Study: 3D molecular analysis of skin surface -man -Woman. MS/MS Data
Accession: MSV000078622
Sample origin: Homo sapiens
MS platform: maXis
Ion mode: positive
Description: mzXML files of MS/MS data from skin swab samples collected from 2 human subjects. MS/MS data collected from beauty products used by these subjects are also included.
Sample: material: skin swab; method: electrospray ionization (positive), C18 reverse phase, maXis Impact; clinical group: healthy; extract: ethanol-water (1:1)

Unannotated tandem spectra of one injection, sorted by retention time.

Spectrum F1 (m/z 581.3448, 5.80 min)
Mass;RA
123.0789;20
167.0846;20
212.0924;16
213.0965;18
217.0898;17
245.1447;18
321.0849;20
344.3161;21
349.1267;23
349.1936;17
364.2180;17
377.0619;22
410.2017;17
411.2343;19
417.2296;17
447.1055;27
453.2351;17
489.5716;19
519.2911;17
526.5187;20
539.2963;20
545.2754;18
555.3325;24
570.2625;19
577.3378;17
579.2695;21
579.3173;100
581.3489;69

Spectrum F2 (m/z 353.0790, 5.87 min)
Mass;RA
105.0317;18
131.0861;17
177.1290;19
191.9924;25
203.1058;10
205.0991;18
215.0715;12
225.2836;5
263.2495;16
277.0968;23
301.9527;13
311.1264;100
312.1233;16
313.1198;30
324.6620;23
325.8538;10
351.1257;17
351.2083;14
351.2520;12
353.0782;21

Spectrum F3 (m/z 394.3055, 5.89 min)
Mass;RA
110.0705;14
111.0742;19
123.0478;10
149.0180;15
153.0170;16
156.0719;16
165.1578;14
172.9442;10
183.9642;15
187.1386;13
197.8241;20
199.1505;10
201.9777;13
207.9759;14
281.1326;16
292.1717;20
314.2239;13
333.1324;16
337.0930;13
337.1259;11
339.2451;12
346.1129;14
348.2939;10
353.1767;8
367.1482;8
383.4654;8
392.4546;14
394.3067;100

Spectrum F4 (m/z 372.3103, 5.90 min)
Mass;RA
102.0443;12
119.0842;23
150.0794;13
159.1162;18
163.0748;13
173.1931;14
189.0605;19
228.8911;11
228.9453;17
261.1474;10
267.1610;16
278.2469;17
282.8441;5
303.1636;11
311.1165;14
312.1249;11
313.2406;7
324.9660;12
334.9334;18
336.2205;10
337.2504;14
339.2381;8
347.1212;18
353.1920;13
353.2406;24
368.2286;16
372.3112;100

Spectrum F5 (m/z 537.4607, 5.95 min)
Mass;RA
133.0580;10
133.0993;13
135.1092;9
147.9758;9
165.1637;10
209.0835;10
214.0804;10
227.1669;11
275.7470;9
279.1485;11
280.2237;100
280.8470;12
281.2261;17
281.2608;12
293.2014;10
305.2025;9
326.2423;10
355.2199;10
359.1471;21
405.2002;10
411.3003;10
415.2737;14
438.0356;12
488.8337;10
522.3271;10
534.4006;13
534.6491;12
535.3350;10

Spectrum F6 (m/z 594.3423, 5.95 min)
Mass;RA
146.8907;12
148.0896;11
220.2309;11
221.1327;11
245.1206;12
274.0343;10
285.1361;14
291.1567;11
293.1106;13
293.2014;12
306.7797;11
311.1322;14
312.1367;13
313.0833;13
337.1056;100
338.1094;27
341.2587;11
365.1467;20
366.1363;13
399.2519;11
433.2664;10
517.2675;12
526.3013;11
538.2541;17
575.5812;14
592.3206;15
592.3989;15
592.6820;15

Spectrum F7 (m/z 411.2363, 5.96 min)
Mass;RA
100.9898;19
117.1400;19
187.1041;17
191.1937;26
208.1463;18
245.0707;23
267.1523;21
279.1252;29
280.2270;17
283.3509;18
301.1892;23
303.1891;26
311.2196;31
325.2867;23
351.1838;25
351.2509;23
351.7025;27
353.3243;19
354.3015;22
355.2950;21
366.1782;18
369.1664;18
391.2377;20
392.7168;37
393.2810;23
405.1435;21
409.2603;22
411.2333;100

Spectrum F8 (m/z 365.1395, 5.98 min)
Mass;RA
149.1377;10
166.9308;9
181.1275;12
197.0810;8
213.0710;11
215.8254;6
219.1716;8
231.1287;7
243.2636;5
249.1457;13
251.1179;10
251.1653;7
275.2480;8
291.1837;9
304.1462;8
305.1050;8
305.1328;9
308.3748;10
314.2570;8
325.1322;11
327.1559;9
331.9507;10
336.3859;9
354.1439;10
363.1828;9
363.2208;17
363.2550;9
365.1363;100

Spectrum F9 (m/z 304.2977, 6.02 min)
Mass;RA
91.0532;9
133.0986;8
147.1143;12
152.8742;8
155.0574;7
166.8708;6
167.1486;8
172.0266;10
189.1123;10
190.1675;8
212.0108;8
212.2316;12
240.2636;7
242.0223;8
247.1677;9
247.9600;7
248.1262;9
253.1235;10
255.1606;9
256.2937;7
265.1280;8
267.2940;7
284.2917;19
285.1682;9
285.9081;8
286.0091;7
302.2975;8
304.2968;100

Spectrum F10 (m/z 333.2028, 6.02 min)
Mass;RA
95.0876;65
134.0855;95
149.0605;79
186.8691;30
197.2142;100
217.1949;72
230.1211;86
232.1030;77
233.8376;82
240.8656;61
241.1375;54
242.7629;84
250.8424;40
251.1167;67
281.2393;60
283.1551;26
291.1790;72
297.1837;32
304.9576;61
314.2238;67
315.2054;39
330.8983;86
331.2065;63

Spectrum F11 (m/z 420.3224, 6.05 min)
Mass;RA
93.0491;25
110.0669;17
131.0788;21
156.0727;7
157.9607;6
161.1284;23
163.8915;20
194.0739;19
222.9109;16
253.7287;16
259.0414;29
294.2198;20
307.1826;16
333.1287;16
354.1497;10
367.9265;14
402.3179;18
405.2375;10
411.2012;14
413.1934;24
418.2621;19
420.3175;100

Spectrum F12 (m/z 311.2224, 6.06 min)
Mass;RA
95.0856;15
120.0896;19
128.0610;11
128.1444;17
141.8654;15
149.0641;12
159.0759;19
168.0711;20
185.0939;17
186.7820;15
209.1572;15
219.9994;11
229.0685;15
243.7749;13
245.1941;15
266.2846;21
273.1736;14
275.1924;13
293.2147;44
294.2130;13
295.1183;13
295.2073;20
295.2346;12
296.2922;100
297.0019;12
308.1287;13
309.1322;17
309.1637;13

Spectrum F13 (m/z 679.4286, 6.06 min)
Mass;RA
145.1030;31
167.1075;36
199.0914;36
227.1296;34
279.0605;35
293.2101;63
337.1007;55
338.1096;36
363.1516;33
365.1357;100
365.1714;40
377.2042;41
415.2188;32
436.3228;32
447.2162;33
447.3214;34
450.2603;43
477.7697;31
479.2675;34
615.3456;31
631.0015;32
642.4473;31
658.3909;35
659.3103;31
677.3640;49
677.3942;36
677.4659;36
677.9201;34

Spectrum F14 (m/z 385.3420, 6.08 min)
Mass;RA
181.1192;40
198.0710;29
250.9692;48
256.1224;41
263.0812;38
287.9622;6
293.1428;23
296.3000;33
322.3133;30
324.2099;50
332.1944;57
352.4074;22
359.1386;36
365.1306;29
365.2561;43
365.3529;68
366.3677;27
367.2788;41
383.1312;48
383.1896;48
383.2715;67
383.3143;30
383.3695;25
385.3407;100

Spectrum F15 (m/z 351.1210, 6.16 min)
Mass;RA
136.1195;6
160.8813;8
224.0899;7
238.9026;11
261.1800;7
262.2135;7
262.7359;1
265.7254;5
294.2002;9
311.1346;6
313.2834;7
317.1776;6
328.1966;8
335.2655;7
349.1903;17
349.3428;7
351.1186;100

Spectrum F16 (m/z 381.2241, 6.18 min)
Mass;RA
185.1296;37
216.9786;47
235.1916;30
245.0732;35
247.1591;41
269.2018;28
282.1588;34
293.2110;27
314.2106;39
315.1851;32
320.2904;35
325.2321;22
325.3542;10
338.2972;19
343.2610;20
365.0926;28
373.8959;23
379.1173;20
379.2519;70
379.3228;32
381.2229;100

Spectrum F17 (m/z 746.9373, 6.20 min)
Mass;RA
133.0989;20
177.1128;19
186.0677;19
226.9592;20
227.2027;18
228.2023;18
243.1357;19
315.8884;21
363.1743;22
375.9189;19
409.2671;20
456.2955;22
484.3451;19
535.6328;25
553.4066;23
614.3452;19
633.5453;23
659.3989;21
680.3699;20
680.9056;20
697.8519;21
736.4114;19
743.9363;45
744.4386;29
744.7626;20
744.9261;20
745.0406;23
746.9423;100

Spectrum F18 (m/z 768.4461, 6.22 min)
Mass;RA
135.0442;18
154.1102;24
227.1275;26
227.1978;31
228.2056;27
241.1384;16
243.1205;21
245.1264;17
326.0549;22
341.3538;17
346.2029;16
389.1821;18
395.2802;16
397.2209;17
438.2140;20
469.8604;20
632.8500;19
700.8690;16
719.3260;18
725.4297;16
733.4393;34
765.4394;47
765.9595;27
766.1323;17
766.4266;38
766.7219;16
766.9117;20
768.4473;100

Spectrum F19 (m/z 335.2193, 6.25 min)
Mass;RA
152.9093;23
159.0364;37
190.8552;28
197.1005;27
207.0936;32
211.9538;29
227.2506;17
232.0979;20
264.9606;14
269.1532;20
291.1836;15
299.1647;52
302.1742;32
315.1926;24
317.1179;41
317.2100;17
319.3014;14
332.4040;17
333.2033;32
335.2205;100

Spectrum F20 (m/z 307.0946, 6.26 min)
Mass;RA
109.1009;17
109.9800;15
122.9929;13
133.9638;16
136.0056;14
139.0094;20
149.0937;17
151.1152;13
158.9508;22
159.0361;14
163.0750;75
164.0958;18
177.0837;13
178.0730;13
227.1302;14
245.1916;18
247.1277;29
257.2129;12
261.0512;17
277.0334;14
283.0185;17
285.1454;22
289.1624;14
304.2844;13
305.1356;26
305.1671;61
305.2999;24
307.0945;100

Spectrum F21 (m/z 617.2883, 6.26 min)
Mass;RA
228.2054;27
253.2192;37
261.0834;34
335.2124;36
337.1046;91
338.1055;37
366.1314;29
377.2593;36
384.2032;32
385.2807;34
393.2128;27
415.0982;36
422.2782;27
443.3030;32
475.1165;27
494.6982;30
499.2640;29
508.3104;29
516.2887;32
549.4108;33
549.6393;41
573.0087;53
596.4318;26
599.3860;28
614.3500;66
614.8635;28
615.4163;33
617.2792;100

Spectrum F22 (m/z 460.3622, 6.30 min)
Mass;RA
128.9481;20
143.0013;31
155.1396;38
197.0164;29
199.0274;26
237.1584;26
306.0055;23
327.2957;16
355.1398;26
367.1376;16
372.7498;8
394.8565;16
404.7019;29
419.2530;29
435.2147;25
442.3440;32
457.2274;25
458.2877;23
460.3577;100

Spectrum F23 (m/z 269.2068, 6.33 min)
Mass;RA
107.0855;71
111.0766;64
111.1207;100
152.8920;43
161.1366;59
164.9436;71
166.8586;89
169.1236;73
191.1879;71
215.1473;96
253.2100;57
254.2182;62
254.2404;79
267.1565;88
267.1844;36

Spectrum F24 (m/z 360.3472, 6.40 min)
Mass;RA
97.1171;39
106.0460;71
151.1495;51
163.0761;100
173.1279;62
207.1076;43
246.7744;36
265.2001;39
302.9008;21
308.8253;58
317.2060;46
324.3275;51
324.9522;58
339.2570;55
340.2843;41
342.3406;85
343.3385;46
351.1979;70
358.1511;43
358.3206;50

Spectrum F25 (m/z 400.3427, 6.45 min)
Mass;RA
109.0990;5
130.1580;4
133.1084;6
144.1059;4
161.0911;4
178.9508;5
223.2359;6
231.1346;5
239.0537;5
260.8233;5
283.0390;6
283.2612;13
284.2675;6
308.0705;5
314.1263;4
314.2109;5
335.1638;5
341.2583;6
344.1322;4
349.0085;4
361.8751;5
363.2091;5
380.2846;4
380.3201;6
380.3783;5
387.8131;7
398.7663;5
400.3395;100

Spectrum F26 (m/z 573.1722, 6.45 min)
Mass;RA
107.0856;11
109.0969;6
159.0715;7
179.0893;7
190.0942;12
193.0391;8
228.1065;8
237.1096;7
239.1429;7
244.1552;8
279.1581;9
283.2534;8
284.1216;7
314.2250;7
337.0942;7
341.0521;6
359.0749;8
365.1290;12
366.1472;8
409.1833;12
420.1873;13
426.2761;6
450.8705;8
462.1910;7
568.1221;9
570.4777;7
571.3242;10
573.1746;100

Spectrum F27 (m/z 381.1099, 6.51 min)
Mass;RA
109.0614;19
111.1163;34
143.0845;29
186.1764;30
191.1354;31
214.1614;23
251.1805;24
261.1863;23
263.1619;36
279.1211;23
296.6906;20
298.2388;23
301.2540;21
328.2289;25
374.1498;28
378.3387;10
379.1521;16
379.2373;20
381.1064;100

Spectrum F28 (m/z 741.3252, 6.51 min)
Mass;RA
91.0177;9
142.9359;8
192.0887;9
221.1528;8
224.9189;8
225.1578;7
284.3337;11
284.8900;7
290.2024;9
319.2226;12
335.8633;9
361.2350;7
365.1429;12
367.1223;11
388.4321;8
399.1760;100
399.2468;7
399.2786;9
399.3144;7
400.1758;32
402.3895;13
421.2196;9
530.3211;9
563.3210;7
675.4677;7
724.2983;7
738.9415;9
739.3139;15

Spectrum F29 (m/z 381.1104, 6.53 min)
Mass;RA
84.9529;42
203.8069;28
233.0782;40
279.1414;31
308.2556;26
317.0113;24
321.2282;15
341.1663;30
364.2833;8
379.1525;50
379.2262;32
379.2610;25
381.1069;100

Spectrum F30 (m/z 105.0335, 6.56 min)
Mass;RA
103.6167;35
104.9970;33
105.0336;100
105.3276;19

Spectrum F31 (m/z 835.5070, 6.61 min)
Mass;RA
121.0296;100
184.0696;65
193.0831;75
227.1303;60
240.1780;75
284.3428;58
351.2389;62
364.2374;60
386.1878;85
443.2068;65
466.3118;68
487.2261;62
487.3067;62
488.2299;63
489.2155;62
491.3397;65
493.2740;65
506.7457;67
543.3164;60
544.2168;67
597.3317;70
601.3858;67
695.0895;85
703.4687;73
720.0891;88
763.4016;67
819.4421;63
833.5493;68

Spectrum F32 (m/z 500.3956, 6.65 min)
Mass;RA
145.0822;16
175.9708;8
210.8860;15
221.0024;13
227.1938;14
230.2520;13
236.1503;34
253.2071;11
277.1235;15
286.1923;12
307.2957;19
314.2253;18
364.9716;16
425.3441;10
457.3901;18
465.2903;20
480.3293;12
482.3762;41
483.3658;11
484.3990;11
485.2799;14
485.3676;13
489.6832;10
492.2985;10
492.8463;14
497.3281;11
497.8031;17
500.3947;100

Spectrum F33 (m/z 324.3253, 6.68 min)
Mass;RA
92.0789;24
135.0493;26
153.0944;33
153.1289;25
153.8045;20
158.0669;13
233.1276;14
246.9536;17
251.1343;11
257.1534;21
261.2229;16
275.1165;19
275.1496;21
285.2845;24
289.2077;16
293.0759;22
293.1610;16
294.2799;9
304.2441;21
309.2394;17
312.2814;11
316.1483;3
322.2610;24
324.3240;100

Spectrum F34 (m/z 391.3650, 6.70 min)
Mass;RA
154.9345;100
216.1037;69
263.2437;49
280.7173;65
285.0861;43
291.1639;41
293.1746;98
301.1378;63
325.2334;57
334.1452;90
340.3186;96
349.1316;80
349.1953;33
351.1917;71
353.2687;73
353.2986;65
357.2490;90
370.1887;78
371.1506;71
389.2304;59
389.2619;57
389.2933;41
389.7882;96

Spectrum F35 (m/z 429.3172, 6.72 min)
Mass;RA
188.0745;11
198.0854;14
201.0716;17
225.1523;12
253.1976;12
269.1958;20
279.1517;20
293.0786;14
301.2060;14
304.1115;24
319.2233;16
320.2341;22
324.2787;15
324.3208;38
325.3258;17
329.2870;15
363.2512;13
389.2808;15
390.1413;21
400.2545;24
407.2011;14
422.7415;12
424.8230;12
425.2497;11
426.2723;12
427.2468;18
427.3936;13
429.3198;100

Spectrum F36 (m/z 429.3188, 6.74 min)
Mass;RA
156.0435;13
172.9657;17
185.1217;21
193.7892;25
249.1660;17
264.2191;28
295.2529;16
306.2809;23
317.2240;18
319.2159;22
324.3314;52
325.3297;22
335.2986;19
347.1035;21
354.2597;8
357.2743;14
387.3154;18
395.2723;17
403.3701;16
427.3448;19
427.3848;27
429.3160;100

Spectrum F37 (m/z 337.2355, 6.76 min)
Mass;RA
85.9593;10
123.0437;33
133.0646;13
155.1049;32
179.1142;48
188.1779;23
191.1372;100
193.0195;23
195.1407;46
207.1076;23
223.0899;27
227.0493;32
273.1908;22
278.9184;31
291.1968;35
292.1996;29
293.2178;16
295.2047;27
304.3054;23
304.6943;34
313.0544;21
319.2974;37
327.1697;26
333.8893;34
335.2163;29

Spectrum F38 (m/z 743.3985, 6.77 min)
Mass;RA
125.0983;19
149.0961;16
194.1161;20
257.1491;23
265.1093;20
287.1050;17
296.1459;16
313.2693;14
374.2115;14
392.3807;16
407.2807;14
423.2401;20
483.3690;100
484.3441;37
484.3879;52
485.3793;14
545.3085;20
569.3747;20
579.3871;18
640.5134;14
680.0434;16
700.4839;15
722.4197;14
725.3896;18
740.4493;21
741.4324;20
741.4648;16
743.4014;16

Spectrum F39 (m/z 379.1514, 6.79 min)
Mass;RA
149.9727;7
179.0763;6
212.9898;9
235.8184;5
243.1117;7
249.1413;10
250.1822;6
252.0084;6
258.1242;11
268.1683;8
283.8772;7
292.1833;8
293.0788;6
295.1952;8
303.1545;9
311.1319;10
335.1826;6
339.1568;9
354.1891;8
360.6878;12
363.3121;8
366.1744;8
367.2569;11
377.1599;9
377.2141;8
377.2660;6
377.3069;6
379.1508;100

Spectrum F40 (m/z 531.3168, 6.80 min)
Mass;RA
124.9901;19
125.9376;21
133.0863;39
137.0573;26
201.1197;25
257.2500;40
258.2489;17
261.1067;18
265.1586;23
283.1734;21
284.1758;18
301.1409;17
301.2691;26
305.1678;29
313.1855;18
319.2271;18
327.2174;18
360.0114;24
365.2267;21
377.2218;15
403.2469;15
451.2516;16
451.3663;100
465.7716;27
511.9713;16
515.2822;23
529.3976;39
531.3191;23

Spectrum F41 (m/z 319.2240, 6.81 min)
Mass;RA
199.8908;9
200.0259;5
233.1545;6
233.2274;10
242.9223;9
279.7739;6
285.8052;7
290.2913;9
291.2042;15
300.1641;8
301.2030;8
315.2034;6
317.2106;21
319.2233;100

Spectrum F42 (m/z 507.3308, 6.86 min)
Mass;RA
111.0577;6
112.0478;7
171.0574;6
184.7805;5
225.2266;6
243.0739;6
243.1140;6
254.1483;7
289.1660;6
321.2388;5
370.3982;7
378.2073;7
409.2233;7
410.4402;7
412.7722;7
417.2262;7
417.7182;7
421.2047;6
447.2261;6
468.7823;6
469.7870;7
475.3034;8
478.2848;5
485.9239;6
491.1855;8
503.7172;6
505.3086;6
507.3293;100

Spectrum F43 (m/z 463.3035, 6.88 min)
Mass;RA
118.8935;6
134.8640;5
135.1207;5
161.1266;6
175.0242;5
177.1635;5
181.0445;7
199.0923;6
210.1063;7
227.0527;5
251.1305;5
253.1406;5
290.1691;6
294.2143;4
332.1973;4
351.2358;5
371.3109;5
382.2558;4
399.1005;4
405.7003;7
424.2733;10
431.2302;6
431.2798;5
431.7785;7
443.3584;4
460.8102;7
461.2846;7
463.3035;100

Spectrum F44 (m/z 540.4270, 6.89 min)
Mass;RA
114.9252;13
123.0792;11
128.1044;10
167.1057;10
177.1318;12
197.0782;12
229.1359;10
246.1436;10
281.2506;12
283.2033;13
283.2642;13
338.2172;10
340.3221;10
341.3321;17
366.3265;11
385.1721;11
395.2608;14
430.2388;9
475.2954;9
482.3378;9
485.8192;9
490.2867;10
490.3220;10
513.4310;9
537.3076;11
537.3621;10
538.6140;11
540.4254;100

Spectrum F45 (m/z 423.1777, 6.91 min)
Mass;RA
135.1158;14
144.1006;13
186.7771;12
198.0906;16
204.9791;12
227.0541;13
236.1632;14
246.2368;14
264.1735;18
264.8727;10
266.1473;12
280.2328;13
303.0566;13
303.6667;15
309.2450;14
310.1172;17
342.1445;11
349.3836;13
363.1821;16
374.2961;14
380.7389;12
387.3189;12
404.0295;16
407.3408;13
414.2430;13
421.2351;12
421.2836;19
423.1759;100

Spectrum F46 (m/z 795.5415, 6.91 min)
Mass;RA
178.0943;14
195.8391;16
213.9896;13
260.1356;12
270.9615;13
283.1056;13
284.3226;13
313.2621;13
437.8761;13
461.3008;13
475.2944;14
480.2584;12
507.2610;13
553.0043;14
555.1782;15
564.6588;14
588.4385;14
589.4045;12
633.3652;12
675.4620;26
676.4774;16
681.4504;14
706.9886;12
716.5095;16
733.0182;17
793.4408;18
793.4955;14
795.5359;100

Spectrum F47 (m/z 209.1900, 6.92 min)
Mass;RA
90.0613;19
105.0703;22
107.0834;18
127.9555;22
135.1204;5
137.1314;25
140.1452;12
151.9703;7
156.1652;14
162.9479;18
170.8829;19
191.1437;21
191.1781;43
192.1763;19
201.1586;17
207.1648;16
209.1881;100

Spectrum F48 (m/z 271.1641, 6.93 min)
Mass;RA
93.0687;9
95.0880;11
124.1236;14
136.9709;4
137.1317;10
145.1588;12
158.8683;3
174.0643;11
192.1773;10
192.1966;14
209.1898;12
210.1933;14
211.2097;16
223.1259;13
228.2058;11
243.8319;16
269.1989;9
271.1632;100

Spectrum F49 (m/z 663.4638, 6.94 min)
Mass;RA
122.0106;5
174.1326;5
267.1813;5
282.1692;4
303.1992;5
307.2432;6
319.1200;6
319.2231;4
323.1791;5
363.2521;8
364.2455;5
365.1133;5
415.3058;4
420.3384;6
427.1578;6
432.2681;5
448.2878;5
480.3115;4
493.3189;5
550.7982;6
569.2805;4
576.2350;5
601.2207;4
610.4209;5
657.3422;5
661.3900;7
661.5281;8
663.4676;100

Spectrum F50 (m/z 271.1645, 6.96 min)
Mass;RA
97.9664;19
109.1011;19
122.1073;12
167.1828;17
168.1415;5
192.2131;6
199.1484;12
207.2052;13
210.1970;22
234.1948;17
271.1628;100

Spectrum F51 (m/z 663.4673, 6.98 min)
Mass;RA
107.0853;5
224.7814;5
226.2759;5
249.0492;6
271.1481;5
324.1665;5
337.1190;6
337.1519;6
366.1463;6
367.2826;5
387.2441;5
391.3636;5
403.7531;5
406.8465;6
425.2976;4
432.3787;5
432.8589;6
464.6622;5
474.0017;5
503.3501;6
519.5314;5
552.2364;5
572.2509;6
644.6953;5
660.4467;6
661.4701;5
661.9514;5
663.4612;100
